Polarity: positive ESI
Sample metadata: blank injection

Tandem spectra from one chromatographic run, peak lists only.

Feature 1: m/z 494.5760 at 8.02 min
dominant [>60%] | 107.045; 123.045; 237.107; 272.971; 288.872; 291.202; 325.046; 335.020; 335.156; 413.138; 428.841; 475.826; 477.378; 491.539

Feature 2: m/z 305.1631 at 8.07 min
dominant [>60%] | 89.058; 287.257; 303.134
major [25-60%] | 184.985

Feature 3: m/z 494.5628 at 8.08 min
dominant [>60%] | 494.568
minor [5-25%] | 291.142; 345.221; 450.974; 456.700; 459.821
trace [<5%] | 212.861; 284.812; 323.257; 427.015; 446.136; 489.815; 491.242; 492.582

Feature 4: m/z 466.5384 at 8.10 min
dominant [>60%] | 466.537
minor [5-25%] | 111.074; 189.096; 253.107; 263.885; 268.784; 313.139; 327.193; 422.220; 464.437
trace [<5%] | 255.961; 407.315; 463.258

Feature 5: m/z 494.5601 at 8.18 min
dominant [>60%] | 494.566
trace [<5%] | 99.115; 199.169; 235.090; 251.168; 318.781; 325.021; 328.298; 381.089; 398.276; 433.309; 460.832; 489.739; 492.552

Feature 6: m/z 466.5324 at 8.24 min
dominant [>60%] | 466.539
minor [5-25%] | 113.074; 130.090; 153.092; 219.046; 226.021; 306.978; 313.178; 315.168; 371.291; 407.820; 421.064; 441.019; 449.292

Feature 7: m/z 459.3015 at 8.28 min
dominant [>60%] | 403.243; 459.304
major [25-60%] | 235.050; 347.177
minor [5-25%] | 113.057; 159.016; 199.153; 216.987; 291.119; 292.131; 348.178; 353.184; 404.248; 405.248

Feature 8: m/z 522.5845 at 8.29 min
dominant [>60%] | 481.285
major [25-60%] | 459.300
minor [5-25%] | 88.037; 281.138; 282.281; 305.121; 348.179; 386.994; 403.240; 404.238; 437.722; 495.851; 519.824; 520.582

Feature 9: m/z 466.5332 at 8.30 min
dominant [>60%] | 466.537
minor [5-25%] | 137.063; 335.871
trace [<5%] | 98.105; 111.119; 341.197; 399.997; 431.137

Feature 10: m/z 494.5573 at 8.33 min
dominant [>60%] | 494.564
trace [<5%] | 144.018; 175.110; 184.882; 185.078; 251.133; 288.041; 303.802; 325.123; 351.126; 402.342; 441.799; 492.292; 492.478

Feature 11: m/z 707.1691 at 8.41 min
dominant [>60%] | 707.174
minor [5-25%] | 224.061; 225.045; 233.074; 267.003; 285.004; 308.194; 358.076; 371.106; 372.097; 373.098; 374.090; 543.968; 704.622

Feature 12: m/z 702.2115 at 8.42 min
dominant [>60%] | 223.063; 371.098
major [25-60%] | 207.033; 225.043; 266.992; 281.051; 297.081; 299.058; 355.072; 372.097; 429.091; 430.085; 445.106; 519.144

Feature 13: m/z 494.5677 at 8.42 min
dominant [>60%] | 494.568
trace [<5%] | 221.118; 226.890; 253.107; 284.827; 341.170; 360.298; 433.737; 445.340; 460.810; 474.870; 492.553

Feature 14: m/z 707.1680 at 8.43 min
dominant [>60%] | 707.169
minor [5-25%] | 225.037; 283.047; 356.066; 373.103
trace [<5%] | 223.069; 285.011; 299.076; 355.074; 357.067; 371.091; 372.100; 431.079; 447.118

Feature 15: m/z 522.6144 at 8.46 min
dominant [>60%] | 179.024; 179.179; 296.203; 439.837; 458.336; 520.586
major [25-60%] | 75.043; 150.975; 192.896; 264.024; 298.892; 390.165; 425.327; 429.360

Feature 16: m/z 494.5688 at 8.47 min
dominant [>60%] | 494.567
trace [<5%] | 85.103; 98.983; 137.059; 187.149; 190.905; 206.102; 270.318; 303.965; 404.798; 437.357; 438.272; 479.120; 489.793

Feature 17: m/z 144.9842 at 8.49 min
dominant [>60%] | 121.967; 131.959
major [25-60%] | 144.983
minor [5-25%] | 120.948; 126.061; 132.964
trace [<5%] | 88.068

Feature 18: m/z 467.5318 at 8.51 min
dominant [>60%] | 467.536
minor [5-25%] | 74.930; 187.038; 209.074; 221.125; 242.294; 283.168; 284.822; 295.079; 297.794; 327.193; 362.179; 385.963; 465.221

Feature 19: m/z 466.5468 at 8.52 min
dominant [>60%] | 111.117; 123.038; 171.098; 171.140; 242.283; 255.220; 310.179; 313.173; 327.189; 430.002; 441.305; 464.441; 464.477
major [25-60%] | 219.090

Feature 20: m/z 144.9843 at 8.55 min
dominant [>60%] | 121.965
major [25-60%] | 131.961; 144.981
minor [5-25%] | 133.958

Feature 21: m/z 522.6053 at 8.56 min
dominant [>60%] | 126.090; 129.063; 174.947; 190.905; 271.285; 299.172; 342.986; 379.156; 381.335; 433.314; 519.338; 519.587; 520.332; 520.587

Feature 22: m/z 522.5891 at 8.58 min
dominant [>60%] | 99.101; 177.168; 185.891; 190.887; 190.902; 192.033; 212.075; 233.122; 270.324; 271.325; 291.198; 387.210; 408.164; 499.972

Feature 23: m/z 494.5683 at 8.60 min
dominant [>60%] | 494.566
trace [<5%] | 160.985; 207.101; 238.074; 242.278; 254.873; 267.160; 291.881; 326.211; 329.152; 435.436; 450.451; 483.741; 492.555

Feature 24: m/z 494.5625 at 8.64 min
dominant [>60%] | 494.566
trace [<5%] | 87.055; 124.089; 143.010; 161.129; 199.169; 202.153; 211.219; 284.816; 292.303; 311.155; 327.132; 339.270; 479.197

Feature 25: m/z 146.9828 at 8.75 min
dominant [>60%] | 123.965
major [25-60%] | 133.961; 146.981
minor [5-25%] | 104.958; 115.947; 122.962
trace [<5%] | 121.964; 134.956

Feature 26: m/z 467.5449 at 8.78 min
dominant [>60%] | 197.084; 239.127; 269.150; 284.814; 331.164; 374.885; 379.173; 396.360; 433.440
major [25-60%] | 113.066; 124.936; 130.098; 222.867; 452.417

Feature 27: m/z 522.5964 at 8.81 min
dominant [>60%] | 522.599
minor [5-25%] | 190.903; 313.225
trace [<5%] | 121.100; 192.897; 225.059; 273.892; 327.138; 335.148; 379.185; 383.767; 429.375; 518.689; 520.561

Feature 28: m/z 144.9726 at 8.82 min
dominant [>60%] | 121.966
major [25-60%] | 131.961
minor [5-25%] | 123.964

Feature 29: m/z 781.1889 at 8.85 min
dominant [>60%] | 781.193
minor [5-25%] | 223.072; 225.039; 281.050; 289.109; 291.211; 299.062; 300.061; 301.053; 355.074; 356.074; 361.043; 371.105; 372.110

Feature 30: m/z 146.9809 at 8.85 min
dominant [>60%] | 123.964
major [25-60%] | 133.959
minor [5-25%] | 146.982

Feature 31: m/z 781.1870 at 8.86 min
dominant [>60%] | 781.185
minor [5-25%] | 207.032; 225.042; 227.044; 285.020; 300.061; 303.034; 307.959; 341.015; 355.077; 360.023; 371.102; 372.102; 407.343

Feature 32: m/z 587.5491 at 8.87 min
dominant [>60%] | 587.551
minor [5-25%] | 282.286; 349.185; 455.971; 558.017; 586.049
trace [<5%] | 87.056; 186.125; 188.981; 307.292; 309.326; 351.962; 419.123; 584.636

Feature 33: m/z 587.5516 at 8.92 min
dominant [>60%] | 587.551
major [25-60%] | 558.019; 586.042
minor [5-25%] | 281.292
trace [<5%] | 80.945; 138.094; 243.887; 246.978; 253.148; 282.287; 363.035; 475.997; 585.360; 585.395

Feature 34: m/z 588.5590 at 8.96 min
dominant [>60%] | 586.055; 588.552
major [25-60%] | 558.024
minor [5-25%] | 183.062; 251.033; 269.933; 281.274; 281.298; 282.278; 309.324; 456.007; 475.987; 581.861; 585.387

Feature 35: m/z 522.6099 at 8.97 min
dominant [>60%] | 271.029; 342.763; 519.408; 520.576
major [25-60%] | 131.104; 157.131; 190.897; 281.852; 285.301; 290.837; 348.994; 358.797; 379.191; 380.987

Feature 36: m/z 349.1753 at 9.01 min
dominant [>60%] | 113.052; 126.083; 151.049; 333.198; 347.148; 347.180

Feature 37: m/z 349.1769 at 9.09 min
dominant [>60%] | 167.109; 180.885; 199.109; 233.079; 258.880
major [25-60%] | 183.036; 252.826; 263.158; 347.174; 347.256

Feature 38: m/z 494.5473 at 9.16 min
dominant [>60%] | 132.986; 173.082; 179.043; 195.138; 219.876; 223.091; 229.052; 231.218; 237.121; 283.107; 284.807; 436.196; 489.809; 491.397

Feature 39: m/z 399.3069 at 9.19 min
dominant [>60%] | 399.310
minor [5-25%] | 132.985; 177.130; 185.034; 209.080; 231.063; 250.982; 266.904; 323.185; 337.189; 340.143; 360.169; 367.997; 397.297

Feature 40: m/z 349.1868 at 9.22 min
dominant [>60%] | 185.118; 201.140; 215.096; 228.100; 261.159; 309.074; 315.236; 333.164; 333.196

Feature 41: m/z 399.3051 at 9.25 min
dominant [>60%] | 399.306
minor [5-25%] | 93.074; 115.963; 148.964; 159.971; 194.195; 203.106; 211.149; 246.929; 247.925; 248.939; 269.932; 312.905; 334.845

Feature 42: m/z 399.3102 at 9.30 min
dominant [>60%] | 399.308
minor [5-25%] | 122.080; 153.053; 212.920; 253.952; 397.227; 397.248; 397.307
trace [<5%] | 115.956; 125.958; 151.052; 233.111; 297.185; 352.339

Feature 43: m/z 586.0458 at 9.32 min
dominant [>60%] | 586.043
minor [5-25%] | 83.080; 197.074; 207.956; 250.865; 267.117; 274.924; 281.297; 285.960; 287.933; 351.961; 476.003; 529.181; 558.006

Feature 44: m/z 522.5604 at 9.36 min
dominant [>60%] | 190.901
major [25-60%] | 90.974; 138.066; 193.886; 270.283; 283.045; 297.148; 354.149; 480.496; 520.348; 520.596
minor [5-25%] | 168.918; 181.079; 253.105

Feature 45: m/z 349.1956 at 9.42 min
dominant [>60%] | 347.202
major [25-60%] | 138.904; 170.063; 308.154; 333.193; 347.233

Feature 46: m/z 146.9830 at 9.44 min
dominant [>60%] | 123.964
major [25-60%] | 146.981
minor [5-25%] | 121.967; 131.962; 133.958
trace [<5%] | 124.966

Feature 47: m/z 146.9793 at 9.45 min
dominant [>60%] | 123.964; 133.960
major [25-60%] | 146.981
minor [5-25%] | 121.968
trace [<5%] | 124.969; 131.959; 133.929

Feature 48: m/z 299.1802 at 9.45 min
dominant [>60%] | 299.183
minor [5-25%] | 129.991; 253.174; 275.120
trace [<5%] | 297.164

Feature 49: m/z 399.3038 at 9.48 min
dominant [>60%] | 399.310
minor [5-25%] | 103.012; 115.961; 116.970; 175.932; 196.069; 210.898; 228.095; 279.272; 291.073; 296.948; 332.958; 359.982; 387.007

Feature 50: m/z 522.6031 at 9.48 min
dominant [>60%] | 522.598
minor [5-25%] | 113.072; 173.131; 190.900; 193.078; 219.065; 249.143; 294.765; 310.323; 343.177; 354.187; 382.903; 436.959; 520.564

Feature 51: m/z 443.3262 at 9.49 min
dominant [>60%] | 443.330
minor [5-25%] | 124.042; 139.886; 173.100; 211.162; 255.117; 276.123; 293.133; 398.987; 441.222; 441.320
trace [<5%] | 322.890; 379.824; 397.971

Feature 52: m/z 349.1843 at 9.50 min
dominant [>60%] | 349.184
minor [5-25%] | 347.169
trace [<5%] | 119.956; 124.075; 165.091; 170.062; 182.161; 195.112; 207.092; 207.157; 249.142; 284.808; 333.203; 347.302

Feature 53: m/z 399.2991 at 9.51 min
dominant [>60%] | 117.956; 397.297
major [25-60%] | 138.948; 151.979; 190.906; 193.078; 197.064; 212.912; 223.094; 229.929; 279.094; 354.943; 367.995; 373.966

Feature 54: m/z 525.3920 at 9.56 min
dominant [>60%] | 522.598
major [25-60%] | 190.903; 523.601; 525.392
minor [5-25%] | 191.910; 207.097; 266.126
trace [<5%] | 101.074; 152.121; 209.916; 339.144

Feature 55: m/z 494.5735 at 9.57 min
dominant [>60%] | 121.015; 137.004; 341.237; 489.812; 492.271
major [25-60%] | 98.987; 143.064; 202.990; 216.002; 270.130; 285.814; 295.140; 477.827; 493.021

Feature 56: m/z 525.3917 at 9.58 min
dominant [>60%] | 522.595
major [25-60%] | 523.598; 525.395
minor [5-25%] | 85.104; 190.905; 191.902; 200.121; 274.140; 314.982; 445.418; 522.219; 523.283; 523.508; 523.687

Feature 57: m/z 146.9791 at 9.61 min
dominant [>60%] | 123.963; 133.958
major [25-60%] | 146.980
minor [5-25%] | 131.959
trace [<5%] | 128.070

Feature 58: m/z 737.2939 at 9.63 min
dominant [>60%] | 569.384
major [25-60%] | 570.382
minor [5-25%] | 115.960; 225.151; 325.217; 345.136; 438.305; 457.258; 513.009; 546.361; 566.941; 571.412; 687.815; 735.421

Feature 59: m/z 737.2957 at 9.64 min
dominant [>60%] | 569.381
minor [5-25%] | 81.029; 218.111; 242.184; 378.859; 403.281; 404.752; 446.977; 570.383; 571.383; 677.450; 679.471; 729.027; 734.290

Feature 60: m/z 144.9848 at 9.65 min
dominant [>60%] | 121.965
major [25-60%] | 131.961; 144.981
minor [5-25%] | 123.961
trace [<5%] | 103.954; 115.967
